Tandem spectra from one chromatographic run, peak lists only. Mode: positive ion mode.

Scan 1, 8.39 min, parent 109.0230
67.0551 100
72.9380 40

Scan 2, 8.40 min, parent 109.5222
72.9378 100
87.0045 68

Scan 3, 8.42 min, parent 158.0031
55.9352 4
58.0662 3
73.9958 2
78.9979 12
97.0082 67
106.9924 43
112.0764 2
112.1125 3
120.0241 8
125.0028 100
130.0084 12
130.0655 2
141.0185 6
148.0185 20
158.0034 3

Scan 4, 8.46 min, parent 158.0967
53.0393 2
55.9352 4
72.0451 1
76.9343 1
78.9977 11
95.0504 2
97.0082 44
102.0919 2
106.9924 33
112.1122 1
117.9597 2
120.0237 5
125.0028 62
130.0081 9
141.0185 8
148.0187 11
158.0966 100

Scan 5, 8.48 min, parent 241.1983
75.0268 39
93.0373 100
101.8536 3
116.0531 18
200.2006 5
239.0417 3
241.1982 26

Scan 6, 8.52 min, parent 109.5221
50.4050 58
51.7524 52
61.6047 54
63.7843 55
69.2165 67
69.2198 87
72.9379 100
75.4801 62
78.0455 62

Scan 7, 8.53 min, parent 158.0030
55.9352 5
59.0745 2
78.9977 14
88.9831 2
95.0500 2
95.0863 3
97.0081 64
106.9924 45
112.1124 2
120.0239 12
125.0028 100
130.0083 14
130.0657 4
141.0186 5
148.0188 16

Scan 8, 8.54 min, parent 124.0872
74.9830 7
96.0450 13
112.0397 17
124.0873 100

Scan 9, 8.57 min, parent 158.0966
55.9351 3
58.0659 2
60.9871 1
76.9336 1
78.9977 9
97.0081 39
106.9925 27
112.0757 2
112.1131 2
117.9597 2
120.0237 6
125.0028 58
128.1501 1
129.0366 1
130.0082 8
141.0182 7
148.0184 10
158.0966 100

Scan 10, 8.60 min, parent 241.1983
55.0551 5
57.0708 6
75.0267 38
93.0372 100
115.0578 4
116.0530 22
130.9646 3
200.2011 8
241.1983 26

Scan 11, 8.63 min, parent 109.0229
64.0047 32
64.0326 37
67.0550 94
68.0503 100
68.9252 48
98.9516 37

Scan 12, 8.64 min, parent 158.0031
55.9352 3
78.9978 13
97.0082 65
106.9924 41
120.0240 8
125.0028 100
130.0079 15
138.1782 2
141.0184 8
148.0187 19
158.0037 3

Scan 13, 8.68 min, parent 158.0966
53.0395 2
55.9353 3
56.0504 2
57.0706 1
58.0660 2
78.9978 7
95.0862 2
97.0082 39
106.9925 29
113.0239 2
117.9598 2
120.0241 6
125.0029 65
130.0080 7
141.0184 9
148.0186 10
158.0967 100

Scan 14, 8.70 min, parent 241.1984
55.0549 3
75.0268 37
81.0705 4
93.0373 100
115.0575 5
116.0530 20
220.0309 3
233.8098 4
241.1984 21

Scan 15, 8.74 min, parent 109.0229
56.9512 37
67.0551 100
68.0504 51
68.9242 75
72.9379 45
81.0706 41

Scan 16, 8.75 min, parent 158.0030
55.9353 5
57.0706 3
60.9872 3
70.0658 2
78.9977 14
82.1185 3
86.9937 2
95.0863 3
97.0081 68
106.9924 41
117.9600 3
120.0241 7
125.0027 100
130.0080 12
141.0181 8
147.0769 2
148.0184 18
158.0027 5

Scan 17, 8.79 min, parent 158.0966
55.9351 3
58.0662 2
78.9978 10
92.0778 1
95.0859 2
97.0081 42
106.9924 29
112.0760 1
113.0238 3
113.0602 2
117.9599 1
120.0237 5
125.0027 62
129.9801 1
130.0082 7
141.0181 7
148.0187 11
158.0966 100

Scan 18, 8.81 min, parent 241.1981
75.0268 44
93.0373 100
95.0860 4
105.9861 3
116.0531 25
182.1017 3
200.2009 6
241.1983 32

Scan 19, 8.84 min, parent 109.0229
67.0549 100
72.9379 67
96.0805 49

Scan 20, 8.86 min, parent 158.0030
55.9353 4
57.0707 2
58.0658 4
70.0661 2
78.9976 14
95.0859 3
97.0081 73
98.0605 3
102.0915 4
106.9923 45
112.1117 3
117.9597 3
120.0238 9
125.0028 100
130.0082 11
141.0181 9
148.0187 16
158.0034 3

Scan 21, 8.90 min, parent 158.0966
55.9353 5
78.9977 9
95.0861 2
97.0082 44
102.0917 1
106.9923 28
112.1124 2
117.9599 2
120.0241 6
125.0028 61
130.0080 9
141.0184 8
148.0183 9
158.0966 100

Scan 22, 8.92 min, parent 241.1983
55.0551 4
62.9905 4
67.0549 5
67.8826 7
67.8860 7
75.0269 42
81.0706 4
93.0372 100
95.0859 3
95.0914 4
109.1015 4
115.0581 4
116.0530 21
148.9784 4
200.2006 9
241.1981 33

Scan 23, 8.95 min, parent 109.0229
67.0549 100
72.0482 35
72.9379 74

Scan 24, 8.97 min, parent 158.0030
53.0394 2
55.9353 3
58.0659 2
78.9977 13
95.0860 4
97.0082 62
102.0919 3
106.9925 41
112.1126 3
120.0240 9
125.0028 100
130.0081 14
141.0184 7
148.0185 16

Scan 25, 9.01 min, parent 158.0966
55.9352 3
57.0706 2
64.9096 1
68.0453 3
68.0492 2
77.0132 1
78.9977 7
97.0082 38
102.0921 1
106.9924 27
120.0240 5
125.0028 56
130.0083 7
141.0182 7
148.0189 9
152.8432 1
158.0966 100

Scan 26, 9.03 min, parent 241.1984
55.0552 4
67.0551 5
69.0706 4
75.0268 35
77.0427 3
81.0710 5
93.0372 100
95.0862 3
115.0580 5
116.0530 21
146.1548 3
151.0651 3
152.1734 3
200.2002 7
241.1982 30

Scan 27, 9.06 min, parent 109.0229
67.0551 100
68.0502 96
87.0042 50
90.9481 49
95.0027 38
100.0186 36

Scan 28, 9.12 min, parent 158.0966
55.9352 3
76.9335 2
78.9977 7
97.0082 39
97.0770 1
106.9925 27
112.0761 2
112.1122 2
117.9607 1
120.0238 6
125.0028 55
130.0080 7
130.0644 2
131.1587 1
140.0725 1
141.0181 9
148.0185 10
158.0965 100

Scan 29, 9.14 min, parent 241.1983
55.0553 3
57.0706 4
67.0547 3
69.0705 2
75.0268 35
81.0706 3
93.0372 100
95.0864 3
115.0583 4
116.0527 20
139.0966 3
200.2009 3
241.1982 26

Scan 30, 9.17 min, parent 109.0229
59.0799 36
67.0549 100
68.0503 52
72.9379 56
87.0050 44

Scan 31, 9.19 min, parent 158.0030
53.0395 2
55.9353 3
58.0660 4
69.0939 3
78.9977 14
97.0081 63
102.0141 3
106.9924 43
112.1124 2
120.0239 11
125.0028 100
130.0082 12
130.0651 4
141.0186 8
148.0186 20
158.0030 5

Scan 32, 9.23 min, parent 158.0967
53.0395 2
55.9353 3
60.9875 1
72.0449 2
76.9335 2
78.9978 7
95.0860 2
97.0081 36
102.0918 1
106.9924 23
113.0236 2
117.9597 1
120.0241 4
123.0450 1
125.0028 54
130.0081 9
141.0184 7
148.0187 8
158.0966 100

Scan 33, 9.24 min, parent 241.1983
69.0708 3
75.0268 38
93.0372 100
95.0166 3
95.0863 4
115.0580 3
116.0531 19
135.9759 3
200.2012 5
241.1983 34

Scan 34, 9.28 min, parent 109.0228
55.9353 58
67.0550 100
68.0503 64
71.9412 71
72.9378 91

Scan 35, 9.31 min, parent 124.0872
96.0450 14
102.0782 5
112.0399 18
124.0873 100

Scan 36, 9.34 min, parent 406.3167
60.0816 43
153.0036 9
155.0191 13
166.9057 3
171.0139 42
194.0295 5
284.0723 3
304.1483 3
406.3169 100

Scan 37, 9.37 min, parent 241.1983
62.9905 4
67.0551 4
70.9627 3
75.0268 36
93.0372 100
93.0703 3
110.1386 3
115.0575 9
116.0529 22
200.2007 6
241.1976 28

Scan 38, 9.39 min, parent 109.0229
53.9979 41
67.0550 88
68.0502 100
68.9231 39
68.9262 60
72.9379 65
81.0706 56
87.0046 42
90.9484 59

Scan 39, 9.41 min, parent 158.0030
54.0481 2
55.9352 6
78.9977 14
95.0500 3
97.0081 63
106.9924 44
112.1125 4
120.0237 7
125.0027 100
130.0081 16
141.0181 10
148.0188 21

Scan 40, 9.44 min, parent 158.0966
55.9352 3
56.0504 2
58.0658 2
60.9875 1
78.9977 7
90.0042 1
97.0082 38
106.9925 25
112.0763 2
113.0238 2
120.0236 8
125.0028 55
130.0084 7
141.0184 9
148.0187 10
158.0966 100

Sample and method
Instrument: Q Exactive
Run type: pooled QC
Study: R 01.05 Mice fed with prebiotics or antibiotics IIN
